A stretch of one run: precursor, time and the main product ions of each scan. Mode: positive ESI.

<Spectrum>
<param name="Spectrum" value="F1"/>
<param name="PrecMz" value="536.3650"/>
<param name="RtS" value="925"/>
<Mz>121.105 184.075 185.071 200.781 211.112 226.947 263.918 265.047 265.972 267.103 279.260 282.315 322.259 327.079 336.921 345.927 352.989 353.217 353.305 354.262 354.309 355.303 356.310 375.200 375.261 376.378 385.462 406.174 417.740 424.955 464.076 471.437 533.351 536.371</Mz>
<intensity>464 464 309 361 629 536 495 588 330 433 526 381 381 371 412 453 567 381 10000 443 2588 907 392 464 433 505 423 402 485 495 423 361 557 1681</intensity>
</Spectrum>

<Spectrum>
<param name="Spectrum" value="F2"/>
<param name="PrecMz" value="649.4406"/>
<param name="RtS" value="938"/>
<Mz>74.943 158.967 166.010 221.215 226.963 268.954 270.978 319.225 343.315 361.235 362.252 370.209 379.251 396.199 420.213 430.910 438.237 440.221 442.890 454.148 457.424 460.080 477.846 508.370 510.854 516.986 548.651 580.341 583.298 597.423 626.008 633.570 649.447</Mz>
<intensity>587 432 576 600 456 420 540 420 432 767 480 492 551 528 420 564 468 576 551 468 480 504 720 420 492 468 576 635 444 432 576 671 10000</intensity>
</Spectrum>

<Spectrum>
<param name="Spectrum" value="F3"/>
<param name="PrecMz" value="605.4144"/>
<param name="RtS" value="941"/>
<Mz>95.089 134.823 183.113 205.114 217.023 217.187 243.158 253.283 258.232 259.071 265.141 265.970 291.020 334.238 335.238 352.249 353.251 454.984 467.310 467.362 480.298 535.509 561.772 566.983 570.451 585.424 588.462 589.467 590.475 605.423</Mz>
<intensity>853 644 612 741 757 822 628 757 564 612 741 628 870 2416 757 676 1014 628 628 612 564 644 564 692 1047 580 1675 1176 692 10000</intensity>
</Spectrum>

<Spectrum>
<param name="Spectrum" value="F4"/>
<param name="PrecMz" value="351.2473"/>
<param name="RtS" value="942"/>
<Mz>153.864 180.093 231.807 284.238 293.940 296.166 297.033 300.856 303.898 310.203 334.175 334.223 349.180 351.249</Mz>
<intensity>603 651 570 635 603 668 798 1042 651 603 586 717 7393 10000</intensity>
</Spectrum>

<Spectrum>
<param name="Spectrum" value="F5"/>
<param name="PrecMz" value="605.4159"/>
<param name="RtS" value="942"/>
<Mz>88.948 124.010 217.105 227.148 254.243 273.151 275.234 279.128 280.129 288.242 320.300 334.239 335.236 337.228 349.200 350.182 352.249 366.160 368.903 383.409 404.227 436.221 467.387 469.917 495.345 544.012 570.450 571.450 587.501 588.449 589.458 603.197 603.423</Mz>
<intensity>2866 3135 2933 2333 2467 3200 2333 2467 3135 2933 3466 10000 2534 2801 3735 3067 8267 3000 2933 2400 2400 3000 3533 2400 2667 3067 2667 2667 2734 4333 2333 3067 2333</intensity>
</Spectrum>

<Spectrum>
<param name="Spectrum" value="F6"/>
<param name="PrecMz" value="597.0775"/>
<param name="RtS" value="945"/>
<Mz>200.945 226.951 301.133 337.180 382.822 394.807 401.076 421.119 445.280 460.853 473.418 518.186 522.103 524.849 529.240 530.624 563.363 595.382 597.082</Mz>
<intensity>350 314 386 421 368 323 431 350 368 377 350 350 332 323 359 421 431 332 10000</intensity>
</Spectrum>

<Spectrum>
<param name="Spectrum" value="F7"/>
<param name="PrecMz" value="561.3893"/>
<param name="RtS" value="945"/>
<Mz>188.099 189.163 210.109 259.177 297.239 343.219 350.015 354.872 461.661 473.265 482.040 493.050 496.733 498.722 498.882 510.998 512.263 551.877 558.361 558.917 559.148 559.381 559.421</Mz>
<intensity>7344 6717 8591 7029 5467 5623 7185 6406 5935 8746 5935 5312 7185 6250 6562 6250 7029 6250 10000 6406 8746 7967 5779</intensity>
</Spectrum>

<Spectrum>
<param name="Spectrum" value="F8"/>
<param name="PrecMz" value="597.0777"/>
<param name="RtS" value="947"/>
<Mz>129.991 184.073 211.201 226.957 231.083 294.958 301.157 317.209 321.231 333.859 336.983 343.234 358.108 361.234 442.911 453.449 459.231 459.355 462.448 471.152 535.481 546.011 555.272 564.309 566.486 574.014 576.108 578.362 588.390 590.390 597.084</Mz>
<intensity>265 259 259 240 240 271 240 234 234 296 240 234 259 253 222 216 321 234 253 247 247 265 265 247 240 216 370 296 222 228 10000</intensity>
</Spectrum>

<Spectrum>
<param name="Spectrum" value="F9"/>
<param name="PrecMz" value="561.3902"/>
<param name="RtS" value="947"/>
<Mz>185.076 194.072 205.054 218.071 242.888 355.180 425.205 452.834 474.857 519.269 526.821 547.491 559.247 559.303 559.346 559.514 561.397</Mz>
<intensity>646 646 529 587 587 705 646 646 837 543 778 558 778 529 881 529 10000</intensity>
</Spectrum>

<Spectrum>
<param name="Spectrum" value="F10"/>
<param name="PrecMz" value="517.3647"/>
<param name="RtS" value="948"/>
<Mz>128.955 172.052 196.085 226.948 253.144 265.865 278.271 282.259 316.887 338.245 371.712 392.103 430.191 457.289 470.962 514.131 515.323 515.526 517.372</Mz>
<intensity>567 607 488 515 580 462 686 541 554 712 765 554 501 488 475 462 528 554 10000</intensity>
</Spectrum>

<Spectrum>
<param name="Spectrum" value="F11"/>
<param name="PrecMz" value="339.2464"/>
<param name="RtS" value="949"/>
<Mz>93.076 105.072 111.118 133.986 188.887 210.153 213.031 218.919 227.221 243.242 258.994 283.792 307.232 321.227 321.305 322.320 336.315 337.095 337.159 337.236 339.248</Mz>
<intensity>446 503 434 446 549 526 423 537 446 446 560 503 434 491 434 434 491 446 811 423 10000</intensity>
</Spectrum>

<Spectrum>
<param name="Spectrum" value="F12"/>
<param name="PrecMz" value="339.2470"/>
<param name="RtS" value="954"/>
<Mz>65.911 138.129 140.965 151.143 167.971 171.881 177.161 179.159 191.180 197.928 216.797 237.225 248.274 253.108 254.239 257.033 259.237 261.221 272.979 281.813 282.268 301.052 301.132 302.290 303.013 321.306 337.146 337.187 337.307 339.249</Mz>
<intensity>201 258 241 252 235 224 235 344 269 275 235 241 269 275 201 235 206 258 235 224 212 269 224 235 206 138 264 212 264 10000</intensity>
</Spectrum>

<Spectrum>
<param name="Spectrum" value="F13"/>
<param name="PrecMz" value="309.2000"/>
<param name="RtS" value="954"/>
<Mz>102.128 122.833 142.132 143.863 149.021 156.133 185.122 201.122 221.145 231.191 241.203 253.105 253.190 266.114 273.229 306.147 307.167 309.204</Mz>
<intensity>690 582 609 474 758 677 514 555 1123 595 609 501 514 555 677 609 595 10000</intensity>
</Spectrum>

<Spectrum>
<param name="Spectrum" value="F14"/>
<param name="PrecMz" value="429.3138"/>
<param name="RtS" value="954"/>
<Mz>149.133 158.961 226.945 227.217 240.131 311.291 326.286 330.836 334.269 362.338 363.221 371.169 382.365 427.312 427.411 427.514 429.320</Mz>
<intensity>536 592 621 564 663 508 550 621 606 536 494 578 621 1481 536 734 10000</intensity>
</Spectrum>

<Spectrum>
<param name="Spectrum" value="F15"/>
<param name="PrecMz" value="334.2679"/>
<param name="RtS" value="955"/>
<Mz>83.091 129.989 285.874 319.296 334.269</Mz>
<intensity>510 712 510 658 10000</intensity>
</Spectrum>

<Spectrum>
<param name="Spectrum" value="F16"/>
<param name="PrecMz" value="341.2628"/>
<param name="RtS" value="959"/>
<Mz>114.119 124.043 150.134 166.908 177.174 247.206 249.986 251.168 257.883 264.257 267.897 269.263 280.268 281.233 298.723 299.156 311.699 324.223 339.251 339.353 341.265</Mz>
<intensity>421 380 441 513 400 472 431 380 472 564 421 400 461 523 390 451 441 431 431 1261 10000</intensity>
</Spectrum>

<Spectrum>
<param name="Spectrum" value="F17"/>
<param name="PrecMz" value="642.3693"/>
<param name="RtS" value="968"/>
<Mz>256.227 267.184 284.221 323.258 326.881 327.219 339.250 349.215 366.911 372.149 407.258 407.338 457.760 474.198 474.818 485.214 526.926 586.359 592.851 593.828 629.378 631.867 635.329 637.835 638.322 639.368 639.405 640.119 640.409 642.378</Mz>
<intensity>752 629 752 682 769 734 717 752 664 647 629 594 752 682 1119 647 787 752 1102 682 717 769 857 1311 961 699 734 734 629 10000</intensity>
</Spectrum>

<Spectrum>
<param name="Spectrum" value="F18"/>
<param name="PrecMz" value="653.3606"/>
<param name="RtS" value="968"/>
<Mz>133.990 173.076 244.161 259.165 314.210 337.941 339.157 339.250 340.256 341.187 341.253 365.003 407.270 428.445 453.249 539.278 566.803 571.794 593.344 600.555 612.230 623.365 623.853 629.353 630.842 630.887 638.871 639.369 649.362 649.875 650.440 650.737 651.306 651.442 651.559 653.370</Mz>
<intensity>623 540 540 492 515 528 528 10000 2158 684 1223 492 623 623 564 587 576 492 492 504 515 515 576 983 528 576 1139 540 779 995 1283 731 540 1355 528 2195</intensity>
</Spectrum>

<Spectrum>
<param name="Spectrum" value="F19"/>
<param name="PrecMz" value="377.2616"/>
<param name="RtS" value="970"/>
<Mz>128.956 139.904 157.078 213.103 220.139 263.010 301.215 329.159 333.161 333.274 339.259 375.192 375.247 375.277 377.265</Mz>
<intensity>400 426 409 348 357 374 366 392 322 418 313 322 522 383 10000</intensity>
</Spectrum>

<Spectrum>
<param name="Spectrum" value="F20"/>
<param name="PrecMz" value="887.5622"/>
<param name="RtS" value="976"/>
<Mz>145.046 167.147 217.948 226.946 269.087 298.245 371.151 468.395 474.896 521.326 589.341 631.335 635.309 645.342 646.350 746.886 752.969 756.085 760.733 883.829 884.573 887.569</Mz>
<intensity>709 637 909 709 673 745 654 728 836 691 691 545 1055 2510 1437 691 654 764 836 709 1946 10000</intensity>
</Spectrum>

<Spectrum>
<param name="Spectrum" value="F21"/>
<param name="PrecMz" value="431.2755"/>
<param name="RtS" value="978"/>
<Mz>145.102 158.960 189.097 226.951 337.331 353.221 363.249 365.126 420.295 426.960 427.948 428.306 429.313 429.394 431.282</Mz>
<intensity>732 1445 674 3931 674 674 983 674 732 732 983 655 1349 790 10000</intensity>
</Spectrum>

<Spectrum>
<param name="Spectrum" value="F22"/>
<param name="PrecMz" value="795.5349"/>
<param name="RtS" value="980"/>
<Mz>54.938 99.987 158.966 242.925 268.954 317.099 318.245 320.855 378.264 392.146 499.252 502.530 519.329 540.842 581.358 592.831 626.371 643.367 709.572 731.799 793.495 793.558 795.544</Mz>
<intensity>790 771 944 751 751 751 693 674 732 693 713 713 713 1002 790 809 771 828 751 713 636 482 10000</intensity>
</Spectrum>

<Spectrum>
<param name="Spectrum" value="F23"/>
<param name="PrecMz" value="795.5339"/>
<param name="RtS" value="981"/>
<Mz>183.118 211.103 232.978 245.232 263.126 273.151 339.182 349.196 352.353 358.828 362.930 372.202 406.944 422.889 427.235 447.168 456.832 457.266 467.297 510.323 575.832 582.893 587.395 590.844 593.809 634.907 637.161 643.391 644.537 649.357 649.849 660.757 680.420 773.301 791.959 795.539</Mz>
<intensity>1107 682 720 701 830 904 793 664 830 1052 682 812 664 701 664 830 830 682 775 738 664 775 720 812 664 756 775 1052 775 830 1015 1033 738 701 664 10000</intensity>
</Spectrum>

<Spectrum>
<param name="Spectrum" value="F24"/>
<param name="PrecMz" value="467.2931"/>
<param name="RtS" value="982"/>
<Mz>133.091 135.008 189.010 227.137 273.033 294.125 328.910 331.221 335.213 347.235 351.424 352.862 353.202 383.168 397.279 428.285 431.281 431.791 451.459 460.140 464.299 465.102 467.299</Mz>
<intensity>775 775 690 657 640 724 623 623 707 791 808 589 825 707 690 623 791 875 909 657 589 640 10000</intensity>
</Spectrum>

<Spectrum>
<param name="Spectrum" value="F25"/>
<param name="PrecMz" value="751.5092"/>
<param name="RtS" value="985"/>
<Mz>223.147 294.954 323.198 323.686 374.302 399.368 475.156 482.149 524.876 542.453 581.794 650.434 695.795 736.160 751.515</Mz>
<intensity>411 403 379 364 300 356 285 348 403 340 427 435 316 379 10000</intensity>
</Spectrum>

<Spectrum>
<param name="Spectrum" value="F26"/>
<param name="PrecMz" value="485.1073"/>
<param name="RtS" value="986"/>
<Mz>119.081 121.099 171.118 207.137 209.026 223.066 249.097 319.937 357.355 359.111 371.822 401.068 417.744 437.819 452.991 464.422 467.357 482.803 483.219 485.112</Mz>
<intensity>415 364 356 364 432 331 415 322 322 297 466 466 339 356 390 280 432 763 348 10000</intensity>
</Spectrum>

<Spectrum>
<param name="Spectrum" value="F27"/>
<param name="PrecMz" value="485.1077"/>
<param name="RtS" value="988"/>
<Mz>108.855 207.039 216.001 220.145 270.028 275.977 293.139 294.865 313.272 315.233 350.395 350.909 355.799 357.314 367.223 379.964 422.165 434.701 478.468 482.298 482.454 482.788 485.113</Mz>
<intensity>578 553 475 758 578 656 540 450 514 450 450 488 488 668 553 668 450 463 501 656 553 630 10000</intensity>
</Spectrum>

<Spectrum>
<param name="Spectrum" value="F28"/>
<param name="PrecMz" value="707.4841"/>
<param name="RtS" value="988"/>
<Mz>121.092 142.940 180.077 217.108 293.159 298.916 310.060 322.809 325.282 342.231 350.004 355.799 385.204 392.193 406.812 413.269 422.087 430.181 455.536 565.548 570.814 571.975 597.510 599.463 646.945 656.110 663.749 664.391 699.770 702.674 704.543 705.371 705.473 707.489</Mz>
<intensity>285 312 319 278 400 251 332 319 414 346 237 244 312 258 285 258 271 332 258 319 312 305 298 265 319 339 244 183 237 265 366 407 237 10000</intensity>
</Spectrum>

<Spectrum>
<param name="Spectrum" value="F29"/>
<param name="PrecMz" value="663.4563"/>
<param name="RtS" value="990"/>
<Mz>115.090 116.066 117.100 133.096 146.935 158.964 185.892 256.218 333.293 361.271 366.271 375.292 379.713 400.160 448.120 459.171 473.782 479.346 484.005 488.411 526.807 534.869 539.052 561.343 572.380 615.337 616.636 625.420 628.405 630.947 631.334 654.007 657.433 659.510 661.474 663.463</Mz>
<intensity>678 426 504 368 407 417 368 339 339 533 533 465 378 426 339 562 494 378 368 378 407 475 388 378 378 349 388 359 446 417 378 455 504 407 610 10000</intensity>
</Spectrum>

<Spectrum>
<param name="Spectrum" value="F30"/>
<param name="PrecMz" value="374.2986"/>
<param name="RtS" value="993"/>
<Mz>140.142 145.021 158.964 188.061 189.097 195.097 201.224 204.180 217.084 233.075 272.040 284.863 307.231 314.056 335.166 356.081 361.309 372.167 372.294 374.302</Mz>
<intensity>634 555 714 542 726 542 515 621 1083 502 555 489 528 594 462 528 462 634 581 10000</intensity>
</Spectrum>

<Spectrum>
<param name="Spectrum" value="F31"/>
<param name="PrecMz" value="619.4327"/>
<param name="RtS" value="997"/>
<Mz>190.856 201.120 210.122 273.177 274.211 277.176 290.131 309.104 315.297 319.670 353.303 362.286 365.262 369.164 374.305 396.189 441.099 484.035 495.727 513.124 518.580 540.208 544.876 555.469 565.103 568.696 570.177 583.904 588.124 592.932 615.242 616.596 617.570 617.806 617.932 619.440</Mz>
<intensity>119 122 107 94 149 102 119 92 137 97 107 94 107 139 102 92 99 104 124 94 99 104 117 99 99 99 107 102 92 132 102 104 117 109 127 10000</intensity>
</Spectrum>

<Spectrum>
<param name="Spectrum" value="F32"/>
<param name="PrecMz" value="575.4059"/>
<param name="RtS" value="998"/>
<Mz>95.085 161.120 196.135 217.102 230.896 275.201 285.303 320.339 321.784 332.776 345.191 349.200 365.253 529.868 540.412 542.361 564.422 565.113 565.922 568.102 572.504 572.932 573.337 573.407 573.463 573.552 575.412</Mz>
<intensity>454 372 392 403 444 424 413 599 609 372 382 372 465 454 454 506 517 454 392 403 537 382 372 434 579 444 10000</intensity>
</Spectrum>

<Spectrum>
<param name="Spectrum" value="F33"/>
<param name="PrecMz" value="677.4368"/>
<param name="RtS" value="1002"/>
<Mz>74.934 134.832 141.067 158.962 185.881 199.947 211.001 219.000 242.928 249.939 250.071 260.183 265.968 312.261 333.270 335.263 374.301 384.197 421.362 423.237 462.259 465.418 472.906 493.384 493.818 499.375 521.521 524.338 535.411 562.758 566.944 629.078 642.427 643.391 674.891 677.445</Mz>
<intensity>884 927 758 821 758 821 927 779 1031 989 927 1158 989 927 905 1179 969 800 1473 1031 842 800 947 779 969 842 1179 821 1747 863 863 969 947 779 800 10000</intensity>
</Spectrum>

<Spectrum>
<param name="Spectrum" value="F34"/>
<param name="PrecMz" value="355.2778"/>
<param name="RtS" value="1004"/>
<Mz>104.009 123.859 125.089 145.098 179.154 213.906 215.040 255.181 292.199 299.243 310.734 322.799 333.285 337.184 353.263 355.282</Mz>
<intensity>269 378 298 393 335 313 313 276 335 327 349 306 255 276 1245 10000</intensity>
</Spectrum>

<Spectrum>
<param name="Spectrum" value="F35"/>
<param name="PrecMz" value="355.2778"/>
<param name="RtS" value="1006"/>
<Mz>102.924 166.100 168.938 195.097 216.071 229.190 233.215 240.129 247.281 257.095 261.328 273.720 285.185 311.267 315.161 318.245 330.713 332.685 333.270 334.285 353.264 355.279</Mz>
<intensity>371 317 489 417 335 362 362 507 381 371 317 335 299 444 290 362 317 399 353 562 2891 10000</intensity>
</Spectrum>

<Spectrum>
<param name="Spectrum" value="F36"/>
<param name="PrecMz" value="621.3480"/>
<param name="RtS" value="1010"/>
<Mz>193.778 225.146 267.127 268.131 285.139 303.151 311.130 311.249 312.142 329.142 330.140 357.125 365.254 367.234 389.156 390.208 404.196 417.214 428.218 432.238 441.229 444.222 446.237 455.242 459.132 459.252 460.254 461.562 473.264 474.285 475.285 491.277 492.279 618.447 619.406 621.353</Mz>
<intensity>489 459 1508 459 1058 908 1307 489 479 2786 869 469 709 479 459 559 459 828 529 1098 469 489 489 559 469 1956 669 499 958 669 718 1707 818 479 748 10000</intensity>
</Spectrum>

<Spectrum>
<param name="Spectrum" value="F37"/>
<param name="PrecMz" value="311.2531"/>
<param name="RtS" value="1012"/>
<Mz>61.061 75.946 86.997 125.167 135.091 137.066 166.112 171.102 181.074 193.133 203.072 206.956 215.077 221.810 225.152 226.947 230.137 238.131 241.172 246.140 250.099 268.141 269.136 269.286 271.170 285.141 290.350 304.151 305.750 309.133 309.208 311.254</Mz>
<intensity>377 254 384 370 399 312 326 283 333 319 268 297 326 333 326 290 362 391 283 768 297 478 246 326 326 326 326 254 362 290 667 10000</intensity>
</Spectrum>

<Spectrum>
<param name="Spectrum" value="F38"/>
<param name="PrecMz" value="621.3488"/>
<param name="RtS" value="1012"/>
<Mz>142.935 179.047 210.938 215.974 249.115 284.221 285.138 293.114 299.135 311.128 329.142 330.130 349.917 364.877 375.211 393.656 403.197 404.194 414.228 417.193 431.211 432.231 441.223 447.260 459.250 460.255 465.208 468.338 486.902 491.277 492.290 510.803 611.618 619.437 619.525 621.352</Mz>
<intensity>544 544 544 533 555 544 1448 522 479 1077 2024 511 479 609 620 490 892 522 914 773 892 1860 479 870 3210 1807 577 522 511 2133 631 479 479 1599 500 10000</intensity>
</Spectrum>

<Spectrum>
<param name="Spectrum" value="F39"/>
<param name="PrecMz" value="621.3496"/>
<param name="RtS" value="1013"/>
<Mz>124.005 167.114 218.038 226.944 234.106 252.877 278.243 286.148 329.139 365.264 378.809 384.197 385.173 404.191 414.222 415.237 417.225 428.214 431.234 432.238 433.212 445.229 459.250 460.257 473.265 473.281 474.271 475.285 491.287 505.429 544.309 544.796 557.891 562.956 619.427 621.354</Mz>
<intensity>850 922 723 796 723 796 796 1447 1826 850 832 814 1140 832 1555 759 814 814 886 1447 995 1121 4321 1646 1121 1176 1140 1338 1935 796 868 850 778 832 2242 10000</intensity>
</Spectrum>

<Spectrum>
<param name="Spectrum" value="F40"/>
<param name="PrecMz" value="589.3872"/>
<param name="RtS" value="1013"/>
<Mz>147.038 173.076 174.078 177.975 257.126 266.121 301.136 311.256 355.292 373.747 474.215 494.282 509.266 520.182 529.459 554.362 555.862 565.878 586.315 587.366 587.515 589.390</Mz>
<intensity>919 698 790 1011 864 698 938 1930 662 680 1048 754 772 772 809 809 790 662 698 441 698 10000</intensity>
</Spectrum>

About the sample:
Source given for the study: Microbial and fungal isolates from lichen
MS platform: maXis
Preparation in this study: Agar plugs extracted with 4:1 ethyl acetate-methanol plus 0.1% TFA, sonicated, dried, resuspended in acetonitrile; UHPLC Kinetex C18 with water/acetonitrile formic acid gradient, maXis Q-TOF, ESI positive, data-dependent MS/MS.
This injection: material: agar culture extract
Title: Lichen isolates
Repository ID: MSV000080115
